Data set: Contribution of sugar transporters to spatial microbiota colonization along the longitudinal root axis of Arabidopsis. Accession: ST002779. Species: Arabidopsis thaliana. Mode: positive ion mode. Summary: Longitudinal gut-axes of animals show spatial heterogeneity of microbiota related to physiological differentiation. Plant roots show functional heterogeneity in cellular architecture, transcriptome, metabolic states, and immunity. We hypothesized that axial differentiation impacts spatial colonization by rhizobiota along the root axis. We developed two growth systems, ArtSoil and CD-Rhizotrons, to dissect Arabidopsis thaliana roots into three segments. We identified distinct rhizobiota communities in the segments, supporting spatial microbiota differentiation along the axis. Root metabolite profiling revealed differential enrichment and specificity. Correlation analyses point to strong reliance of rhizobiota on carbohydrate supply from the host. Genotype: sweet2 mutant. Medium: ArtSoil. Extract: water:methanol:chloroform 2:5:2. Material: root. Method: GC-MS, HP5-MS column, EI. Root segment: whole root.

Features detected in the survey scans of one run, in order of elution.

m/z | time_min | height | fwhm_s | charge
172.1 | 14.60 | 1.5e4 | 2 | -
174.0 | 14.60 | 1.5e4 | 2 | -
202.0 | 14.60 | 1.4e4 | 2 | -
317.1 | 14.60 | 1.4e4 | 2 | -
262.1 | 14.60 | 1.3e4 | 2 | -
72.1 | 14.60 | 1.3e4 | 2 | -
358.1 | 14.60 | 1.1e4 | 1 | -
101.0 | 14.60 | 1.1e4 | 2 | -
132.0 | 14.60 | 1.1e4 | 2 | -
259.1 | 14.60 | 1.0e4 | 2 | -
99.0 | 14.60 | 1.0e4 | 2 | -
263.1 | 14.60 | 8.5e3 | 2 | 1
115.1 | 14.60 | 7.9e3 | 2 | -
203.1 | 14.60 | 7.9e3 | 2 | -
102.0 | 14.60 | 7.7e3 | 2 | -
246.1 | 14.60 | 7.6e3 | 2 | -
318.1 | 14.60 | 7.0e3 | 2 | -
158.0 | 14.60 | 6.8e3 | 2 | -
242.1 | 14.60 | 6.5e3 | 2 | -
215.1 | 14.60 | 6.0e3 | 2 | -
288.1 | 14.60 | 5.8e3 | 2 | -
260.1 | 14.60 | 5.7e3 | 2 | -
231.1 | 14.60 | 5.5e3 | 2 | -
86.0 | 14.60 | 5.3e3 | 2 | -
84.0 | 14.60 | 5.1e3 | 2 | -
257.1 | 14.60 | 4.9e3 | 2 | -
186.0 | 14.60 | 4.8e3 | 2 | -
302.1 | 14.60 | 4.7e3 | 2 | -
315.1 | 14.60 | 4.7e3 | 2 | -
200.1 | 14.60 | 3.8e3 | 2 | -
314.1 | 14.60 | 3.6e3 | 2 | -
155.0 | 14.60 | 3.3e3 | 2 | -
141.0 | 14.60 | 3.2e3 | 2 | -
285.0 | 14.60 | 3.0e3 | 2 | -
199.0 | 14.60 | 3.0e3 | 2 | -
289.1 | 14.60 | 2.9e3 | 2 | -
214.1 | 14.60 | 2.8e3 | 2 | -
228.0 | 14.60 | 2.8e3 | 2 | -
170.0 | 14.60 | 2.1e3 | 2 | -
241.0 | 14.60 | 2.0e3 | 2 | -
185.0 | 14.60 | 2.0e3 | 2 | -
341.1 | 14.60 | 1.8e3 | 1 | -
329.1 | 14.60 | 4.3e3 | 2 | -
70.0 | 14.60 | 4.2e3 | 2 | -
176.0 | 14.60 | 2.1e3 | 2 | -
114.0 | 14.61 | 3.3e3 | 3 | -
277.1 | 14.61 | 1.0e4 | 3 | 1
364.2 | 14.61 | 6.8e3 | 2 | -
405.1 | 14.63 | 1.7e3 | 3 | -
503.2 | 14.64 | 7.8e3 | 2 | 1
403.2 | 14.64 | 8.0e3 | 2 | 1
160.1 | 14.65 | 3.1e3 | 2 | -
303.0 | 14.67 | 2.1e3 | 2 | -
435.2 | 14.68 | 2.0e3 | 2 | -
317.1 | 14.68 | 2.2e3 | 2 | -
295.1 | 14.70 | 1.1e4 | 2 | 1
178.0 | 14.70 | 3.0e3 | 2 | -
188.1 | 14.73 | 7.8e3 | 3 | -
85.0 | 14.74 | 5.7e3 | 4 | -
363.1 | 14.74 | 2.0e3 | 1 | -
255.0 | 14.74 | 1.8e3 | 2 | -
115.0 | 14.75 | 1.2e4 | 2 | -
132.1 | 14.75 | 1.2e4 | 2 | -
270.1 | 14.75 | 1.0e4 | 2 | -
259.1 | 14.75 | 7.2e3 | 2 | -
240.1 | 14.75 | 6.6e3 | 2 | -
334.1 | 14.75 | 6.1e3 | 2 | -
151.0 | 14.75 | 6.0e3 | 2 | -
86.0 | 14.75 | 5.6e3 | 2 | -
155.1 | 14.75 | 4.8e3 | 2 | -
432.2 | 14.75 | 4.4e3 | 2 | -
168.0 | 14.75 | 4.4e3 | 2 | -
241.1 | 14.75 | 4.4e3 | 3 | -
97.0 | 14.75 | 3.8e3 | 3 | -
258.1 | 14.75 | 3.5e3 | 2 | -
360.1 | 14.75 | 3.4e3 | 2 | -
112.0 | 14.75 | 3.1e3 | 3 | -
236.0 | 14.75 | 3.0e3 | 2 | -
335.1 | 14.75 | 2.9e3 | 2 | -
420.2 | 14.75 | 2.7e3 | 2 | -
288.1 | 14.75 | 2.5e3 | 3 | -
249.0 | 14.75 | 2.5e3 | 2 | -
110.0 | 14.75 | 2.4e3 | 2 | -
314.1 | 14.75 | 2.2e3 | 2 | -
81.0 | 14.75 | 2.1e3 | 3 | -
184.0 | 14.75 | 2.0e3 | 3 | -
348.1 | 14.75 | 2.0e3 | 2 | -
243.1 | 14.75 | 1.6e4 | 2 | -
142.0 | 14.75 | 1.5e4 | 2 | -
83.1 | 14.75 | 1.5e4 | 2 | -
202.1 | 14.75 | 1.5e4 | 2 | -
344.1 | 14.75 | 1.4e4 | 2 | -
279.1 | 14.75 | 1.4e4 | 2 | 1
245.1 | 14.75 | 1.2e4 | 2 | -
265.1 | 14.75 | 1.1e4 | 2 | 1
302.1 | 14.75 | 1.1e4 | 2 | -
331.1 | 14.75 | 9.6e3 | 2 | -
345.1 | 14.75 | 9.1e3 | 2 | -
390.2 | 14.75 | 8.8e3 | 2 | 1
260.1 | 14.75 | 8.8e3 | 2 | -
228.1 | 14.75 | 8.5e3 | 2 | -
113.0 | 14.75 | 8.4e3 | 2 | -
169.0 | 14.75 | 8.3e3 | 2 | -
304.1 | 14.75 | 7.7e3 | 2 | -
82.0 | 14.75 | 7.2e3 | 2 | -
144.0 | 14.75 | 7.2e3 | 2 | -
330.1 | 14.75 | 6.9e3 | 2 | -
87.0 | 14.75 | 6.8e3 | 2 | -
187.0 | 14.75 | 6.7e3 | 2 | -
448.2 | 14.75 | 6.6e3 | 2 | 1
99.0 | 14.75 | 6.2e3 | 3 | -
200.1 | 14.75 | 5.7e3 | 2 | -
303.1 | 14.75 | 5.6e3 | 2 | -
141.0 | 14.75 | 5.5e3 | 2 | -
170.0 | 14.75 | 5.5e3 | 2 | -
248.1 | 14.75 | 5.2e3 | 2 | -
389.2 | 14.75 | 4.9e3 | 2 | -
346.1 | 14.75 | 4.6e3 | 2 | -
257.1 | 14.75 | 4.5e3 | 2 | -
359.1 | 14.75 | 4.5e3 | 2 | -
271.1 | 14.75 | 4.0e3 | 2 | -
61.0 | 14.75 | 3.9e3 | 3 | -
286.1 | 14.75 | 3.8e3 | 2 | -
196.0 | 14.75 | 3.7e3 | 2 | -
433.2 | 14.75 | 3.7e3 | 2 | -
254.0 | 14.75 | 3.0e3 | 2 | -
434.2 | 14.75 | 3.0e3 | 2 | -
107.0 | 14.75 | 3.0e3 | 3 | -
140.0 | 14.75 | 2.9e3 | 2 | -
185.0 | 14.75 | 2.9e3 | 2 | -
111.0 | 14.75 | 2.8e3 | 2 | -
180.0 | 14.75 | 2.8e3 | 2 | -
347.1 | 14.75 | 2.7e3 | 2 | -
182.0 | 14.75 | 2.4e3 | 2 | -
68.0 | 14.75 | 2.3e3 | 2 | -
194.0 | 14.75 | 2.3e3 | 2 | -
405.1 | 14.75 | 2.1e3 | 2 | -
421.2 | 14.75 | 2.0e3 | 2 | -
435.2 | 14.75 | 1.9e3 | 2 | -
284.0 | 14.75 | 1.8e3 | 2 | -
407.1 | 14.75 | 1.7e3 | 2 | -
466.3 | 14.75 | 1.6e4 | 2 | 1
464.2 | 14.75 | 1.6e4 | 2 | 1
332.1 | 14.75 | 1.5e4 | 2 | -
116.1 | 14.75 | 1.4e4 | 2 | -
128.1 | 14.75 | 1.3e4 | 2 | -
247.1 | 14.75 | 1.3e4 | 2 | -
256.1 | 14.75 | 1.2e4 | 2 | -
333.1 | 14.75 | 1.1e4 | 2 | -
268.1 | 14.75 | 1.0e4 | 2 | -
174.1 | 14.75 | 1.0e4 | 2 | -
235.1 | 14.75 | 9.8e3 | 2 | -
358.2 | 14.75 | 8.7e3 | 2 | -
242.1 | 14.75 | 8.5e3 | 2 | -
88.1 | 14.75 | 6.1e3 | 2 | -
209.0 | 14.75 | 6.1e3 | 2 | -
214.1 | 14.75 | 6.1e3 | 2 | -
336.1 | 14.75 | 6.0e3 | 2 | 1
261.1 | 14.75 | 5.6e3 | 2 | -
554.3 | 14.75 | 5.3e3 | 2 | 1
290.1 | 14.75 | 5.1e3 | 2 | -
70.0 | 14.75 | 4.5e3 | 3 | -
67.0 | 14.75 | 4.4e3 | 3 | -
84.0 | 14.75 | 4.4e3 | 3 | -
198.0 | 14.75 | 4.0e3 | 2 | -
316.1 | 14.75 | 4.0e3 | 2 | -
171.0 | 14.75 | 3.7e3 | 3 | -
342.1 | 14.75 | 3.7e3 | 2 | -
393.2 | 14.75 | 3.6e3 | 2 | -
152.0 | 14.75 | 3.5e3 | 2 | -
480.3 | 14.75 | 3.2e3 | 2 | 1
154.0 | 14.75 | 3.1e3 | 3 | -
328.1 | 14.75 | 3.1e3 | 2 | -
98.0 | 14.75 | 3.0e3 | 2 | -
350.1 | 14.75 | 2.8e3 | 2 | -
523.3 | 14.75 | 2.8e3 | 2 | -
272.1 | 14.75 | 2.8e3 | 2 | -
379.1 | 14.75 | 2.5e3 | 2 | 1
237.0 | 14.75 | 2.2e3 | 2 | -
450.2 | 14.75 | 2.2e3 | 2 | 1
351.1 | 14.75 | 2.1e3 | 2 | -
289.0 | 14.75 | 2.1e3 | 2 | -
381.1 | 14.75 | 2.1e3 | 2 | -
315.1 | 14.75 | 2.0e3 | 3 | -
406.1 | 14.75 | 1.8e3 | 3 | -
422.2 | 14.76 | 4.6e3 | 2 | 1
227.0 | 14.79 | 3.4e3 | 3 | -
317.2 | 14.80 | 1.5e4 | 2 | 1
156.1 | 14.80 | 1.4e4 | 2 | -
434.2 | 14.80 | 1.9e3 | 1 | -
140.0 | 14.81 | 2.9e3 | 2 | -
188.0 | 14.81 | 5.7e3 | 2 | -
273.1 | 14.81 | 2.9e3 | 2 | -
428.1 | 14.81 | 2.0e3 | 1 | -
519.2 | 14.81 | 1.8e3 | 1 | 1
518.3 | 14.81 | 3.3e3 | 1 | -
303.1 | 14.82 | 3.8e3 | 2 | 1
154.1 | 14.82 | 5.8e3 | 2 | -
254.1 | 14.82 | 2.6e3 | 2 | -
242.0 | 14.86 | 6.9e3 | 2 | -
389.1 | 14.86 | 5.0e3 | 2 | 1
316.1 | 14.86 | 4.4e3 | 2 | -
298.1 | 14.86 | 2.8e3 | 2 | -
299.2 | 14.88 | 6.9e3 | 2 | -
228.1 | 14.89 | 2.8e3 | 2 | -
210.1 | 14.90 | 4.2e3 | 2 | -
294.1 | 14.90 | 3.3e3 | 2 | -
293.1 | 14.90 | 7.7e3 | 2 | -
102.1 | 14.90 | 4.9e3 | 2 | -
324.1 | 14.90 | 3.5e3 | 2 | 1
114.0 | 14.90 | 2.6e3 | 2 | -
222.0 | 14.90 | 2.6e3 | 2 | -
172.1 | 14.90 | 5.3e3 | 2 | -
173.0 | 14.90 | 4.4e3 | 2 | -
83.0 | 14.90 | 4.1e3 | 2 | -
279.1 | 14.90 | 3.8e3 | 2 | -
273.1 | 14.90 | 3.7e3 | 2 | -
262.1 | 14.90 | 2.8e3 | 2 | -
187.0 | 14.90 | 2.3e3 | 3 | -
96.0 | 14.90 | 2.3e3 | 3 | -
305.1 | 14.91 | 1.5e4 | 2 | -
219.1 | 14.91 | 1.4e4 | 2 | -
235.1 | 14.91 | 1.3e4 | 2 | 1
130.1 | 14.91 | 9.9e3 | 2 | -
190.1 | 14.91 | 9.3e3 | 2 | -
231.1 | 14.91 | 8.9e3 | 2 | -
177.1 | 14.91 | 7.8e3 | 2 | -
234.1 | 14.91 | 7.3e3 | 2 | -
101.0 | 14.91 | 7.0e3 | 2 | -
143.0 | 14.91 | 6.9e3 | 2 | -
203.0 | 14.91 | 6.8e3 | 2 | -
186.1 | 14.91 | 5.9e3 | 2 | -
175.1 | 14.91 | 5.4e3 | 3 | -
145.0 | 14.91 | 5.4e3 | 3 | -
337.1 | 14.91 | 4.8e3 | 2 | 1
300.1 | 14.91 | 4.7e3 | 2 | 1
232.1 | 14.91 | 4.3e3 | 2 | -
243.0 | 14.91 | 4.3e3 | 4 | -
246.1 | 14.91 | 4.3e3 | 2 | -
169.0 | 14.91 | 4.1e3 | 2 | -
116.0 | 14.91 | 4.0e3 | 3 | -
115.0 | 14.91 | 3.5e3 | 3 | -
216.1 | 14.91 | 3.5e3 | 2 | -
188.0 | 14.91 | 3.2e3 | 3 | -
275.1 | 14.91 | 3.0e3 | 2 | -
270.0 | 14.91 | 2.5e3 | 2 | -
259.1 | 14.91 | 2.3e3 | 2 | -
174.0 | 14.91 | 2.2e3 | 2 | -
304.1 | 14.91 | 2.2e3 | 2 | -
263.1 | 14.91 | 2.1e3 | 2 | -
178.0 | 14.91 | 2.1e3 | 2 | -
333.1 | 14.91 | 2.0e3 | 2 | -
260.0 | 14.91 | 1.9e3 | 1 | -
176.0 | 14.91 | 1.8e3 | 2 | -
223.0 | 14.91 | 1.8e3 | 2 | -
201.1 | 14.91 | 1.3e4 | 2 | -
230.1 | 14.91 | 1.3e4 | 2 | -
100.0 | 14.91 | 1.0e4 | 2 | -
163.0 | 14.91 | 1.0e4 | 2 | 1
221.1 | 14.91 | 8.5e3 | 2 | -
214.1 | 14.91 | 7.7e3 | 2 | -
268.1 | 14.91 | 6.9e3 | 2 | -
278.1 | 14.91 | 6.7e3 | 2 | -
306.1 | 14.91 | 6.0e3 | 2 | -
274.1 | 14.91 | 5.9e3 | 2 | -
376.2 | 14.91 | 5.7e3 | 2 | 1
245.1 | 14.91 | 4.9e3 | 2 | -
244.0 | 14.91 | 4.0e3 | 2 | -
247.1 | 14.91 | 3.3e3 | 2 | -
269.1 | 14.91 | 3.2e3 | 2 | -
215.1 | 14.91 | 3.2e3 | 2 | -
302.1 | 14.91 | 3.1e3 | 2 | -
365.2 | 14.91 | 3.1e3 | 2 | 1
113.0 | 14.91 | 2.9e3 | 3 | -
97.0 | 14.91 | 2.8e3 | 3 | -
347.1 | 14.91 | 2.8e3 | 2 | -
342.1 | 14.91 | 2.6e3 | 2 | -
374.1 | 14.91 | 2.6e3 | 2 | 1
344.1 | 14.91 | 2.5e3 | 2 | -
142.0 | 14.91 | 2.2e3 | 3 | -
364.2 | 14.91 | 2.1e3 | 2 | -
209.0 | 14.91 | 1.9e3 | 3 | -
88.0 | 14.91 | 1.7e3 | 3 | -
332.1 | 14.91 | 2.9e3 | 3 | -
265.0 | 14.91 | 1.8e3 | 2 | -
202.1 | 14.93 | 1.1e4 | 2 | -
328.1 | 14.93 | 5.1e3 | 2 | 1
179.0 | 14.94 | 4.3e3 | 2 | -
280.1 | 14.95 | 6.6e3 | 2 | -
220.1 | 14.95 | 5.3e3 | 2 | -
281.1 | 14.95 | 2.7e3 | 2 | -
354.1 | 14.96 | 2.1e3 | 2 | -
157.0 | 14.96 | 8.0e3 | 2 | -
246.0 | 14.96 | 3.3e3 | 2 | -
300.1 | 14.96 | 1.8e3 | 1 | -
245.1 | 14.97 | 8.5e3 | 2 | -
390.2 | 14.97 | 5.4e3 | 2 | 1
247.1 | 14.97 | 2.2e3 | 3 | -
315.1 | 14.97 | 3.0e3 | 2 | -
299.2 | 14.97 | 2.6e3 | 2 | -
244.1 | 15.01 | 1.5e4 | 2 | -
205.1 | 15.01 | 1.3e4 | 2 | 1
117.0 | 15.01 | 8.4e3 | 3 | -
319.1 | 15.02 | 4.7e3 | 2 | 1
204.0 | 15.03 | 6.2e3 | 2 | -
346.1 | 15.07 | 3.9e3 | 2 | -
231.0 | 15.07 | 2.8e3 | 2 | -
188.0 | 15.07 | 1.9e3 | 3 | -
462.2 | 15.07 | 4.6e3 | 2 | 1
330.1 | 15.07 | 2.8e3 | 2 | -
143.0 | 15.07 | 3.9e3 | 4 | -
319.1 | 15.08 | 2.5e3 | 2 | -
229.0 | 15.08 | 2.0e3 | 3 | -
160.0 | 15.08 | 3.2e3 | 2 | -
334.1 | 15.09 | 4.1e3 | 3 | -
333.1 | 15.09 | 9.9e3 | 3 | -
205.1 | 15.09 | 9.7e3 | 3 | -
117.0 | 15.09 | 8.1e3 | 3 | -
259.0 | 15.09 | 2.4e3 | 3 | -
215.0 | 15.09 | 2.2e3 | 3 | -
449.1 | 15.09 | 1.8e3 | 2 | -
359.1 | 15.10 | 2.5e3 | 2 | -
232.0 | 15.10 | 2.0e3 | 3 | -
345.1 | 15.10 | 2.0e3 | 2 | -
304.1 | 15.10 | 1.7e3 | 2 | -
206.0 | 15.10 | 2.2e3 | 4 | -
451.1 | 15.12 | 1.8e3 | 3 | -
207.0 | 15.13 | 1.3e4 | 3 | 1
461.0 | 15.13 | 3.1e3 | 2 | 1
417.0 | 15.13 | 2.2e3 | 2 | 1
360.1 | 15.13 | 1.9e3 | 4 | -
429.1 | 15.13 | 1.5e4 | 2 | 1
503.2 | 15.13 | 1.4e4 | 2 | -
355.1 | 15.13 | 1.4e4 | 2 | 1
341.0 | 15.13 | 1.2e4 | 2 | 1
504.2 | 15.13 | 7.9e3 | 2 | -
415.1 | 15.13 | 7.1e3 | 2 | 1
505.1 | 15.13 | 5.2e3 | 2 | 1
431.1 | 15.13 | 4.9e3 | 2 | 1
295.1 | 15.13 | 4.1e3 | 2 | 1
450.2 | 15.13 | 3.7e3 | 3 | -
267.0 | 15.13 | 3.5e3 | 2 | -
324.9 | 15.13 | 3.3e3 | 2 | 1
401.0 | 15.13 | 2.9e3 | 2 | 1
399.0 | 15.13 | 2.1e3 | 2 | 1
326.9 | 15.13 | 3.4e3 | 2 | 1
475.0 | 15.13 | 2.0e3 | 2 | -
265.0 | 15.13 | 1.8e3 | 2 | -
243.1 | 15.17 | 2.1e3 | 4 | -
271.0 | 15.17 | 2.0e3 | 2 | 1
361.1 | 15.17 | 6.1e3 | 2 | 1
169.0 | 15.17 | 2.2e3 | 3 | -
157.0 | 15.17 | 2.0e3 | 3 | -
204.1 | 15.17 | 5.4e3 | 2 | -
332.1 | 15.18 | 2.0e3 | 3 | -
319.1 | 15.18 | 2.4e3 | 3 | 1
331.1 | 15.24 | 3.0e3 | 4 | -
99.1 | 15.26 | 2.7e3 | 3 | -
113.0 | 15.27 | 2.5e3 | 2 | -
71.1 | 15.27 | 6.3e3 | 3 | -
85.1 | 15.27 | 5.3e3 | 3 | -
227.1 | 15.28 | 1.3e4 | 2 | 1
318.1 | 15.28 | 2.1e3 | 2 | -
353.1 | 15.29 | 5.5e3 | 2 | 1
246.0 | 15.29 | 3.6e3 | 2 | -
292.1 | 15.32 | 4.3e3 | 3 | -
333.1 | 15.32 | 4.2e3 | 3 | 1
245.0 | 15.33 | 2.2e3 | 2 | -
170.0 | 15.33 | 2.2e3 | 2 | -
163.0 | 15.33 | 2.0e3 | 2 | 1
293.1 | 15.33 | 1.8e3 | 3 | -
103.0 | 15.33 | 1.4e4 | 2 | 1
231.1 | 15.33 | 7.5e3 | 2 | -
319.1 | 15.33 | 6.4e3 | 3 | 1
157.0 | 15.33 | 5.1e3 | 2 | -
271.1 | 15.33 | 4.1e3 | 2 | 1
130.0 | 15.33 | 4.0e3 | 2 | -
101.0 | 15.33 | 3.5e3 | 2 | -
89.0 | 15.33 | 3.4e3 | 2 | -
145.0 | 15.33 | 2.5e3 | 3 | -
244.0 | 15.33 | 2.4e3 | 2 | -
307.1 | 15.33 | 2.2e3 | 2 | 1
142.0 | 15.33 | 1.9e3 | 3 | -
161.0 | 15.33 | 1.7e3 | 2 | -
133.0 | 15.34 | 1.2e4 | 2 | -
219.1 | 15.34 | 1.1e4 | 2 | 1
117.0 | 15.34 | 9.6e3 | 2 | -
305.1 | 15.34 | 9.5e3 | 2 | -
361.2 | 15.34 | 9.1e3 | 2 | 1
203.1 | 15.34 | 7.8e3 | 2 | -
243.1 | 15.34 | 6.0e3 | 2 | -
291.1 | 15.34 | 5.5e3 | 2 | -
143.0 | 15.34 | 5.4e3 | 2 | -
435.2 | 15.34 | 5.3e3 | 2 | 1
190.1 | 15.34 | 5.2e3 | 2 | -
169.0 | 15.34 | 5.0e3 | 2 | -
345.1 | 15.34 | 4.3e3 | 2 | 1
221.0 | 15.34 | 4.1e3 | 2 | -
332.1 | 15.34 | 3.6e3 | 2 | -
317.1 | 15.34 | 3.4e3 | 2 | -
